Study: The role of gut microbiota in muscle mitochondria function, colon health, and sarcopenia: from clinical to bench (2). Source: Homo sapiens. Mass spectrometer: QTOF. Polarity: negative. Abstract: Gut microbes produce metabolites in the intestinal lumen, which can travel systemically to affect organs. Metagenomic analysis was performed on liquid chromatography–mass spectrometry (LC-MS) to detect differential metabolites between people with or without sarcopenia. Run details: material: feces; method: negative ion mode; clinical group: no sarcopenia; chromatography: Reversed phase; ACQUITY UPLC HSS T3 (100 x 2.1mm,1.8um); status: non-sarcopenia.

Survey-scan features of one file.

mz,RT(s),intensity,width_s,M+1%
540.352,555,3.2e2,4,-
471.346,556,3.6e2,2,-
513.332,556,3.2e2,3,-
787.569,556,2.9e2,3,-
433.248,556,3.6e2,3,-
210.999,556,3.1e2,16,-
460.267,557,7.9e2,4,-
356.235,557,1.3e3,3,-
435.310,557,7.3e2,4,-
457.292,557,7.1e2,4,-
154.943,557,3.3e2,5,-
380.279,558,8.2e2,3,-
383.254,558,5.3e2,2,-
201.906,558,6.0e2,48,-
253.794,558,3.0e2,2,-
471.294,559,6.3e2,3,-
456.258,560,4.4e2,9,-
429.240,560,4.6e2,9,-
453.285,560,4.2e2,8,-
174.967,560,2.8e2,5,-
568.360,561,9.1e2,5,-
409.131,561,6.2e2,5,-
626.274,561,5.6e2,5,-
138.019,561,3.2e2,4,-
571.335,562,8.3e2,5,-
544.315,562,4.5e2,3,-
612.893,562,2.5e2,7,-
119.947,563,4.8e2,35,-
536.311,563,3.5e2,6,-
213.186,564,1.1e3,15,-
359.221,564,4.4e2,2,-
143.990,564,4.1e2,4,-
347.235,565,1.0e3,3,-
349.233,565,3.4e2,3,-
983.990,565,2.7e2,5,-
59.015,565,1.0e3,6,-
500.913,565,3.5e2,24,-
239.066,565,3.1e2,2,-
269.211,566,4.3e2,20,-
216.880,566,2.8e2,2,-
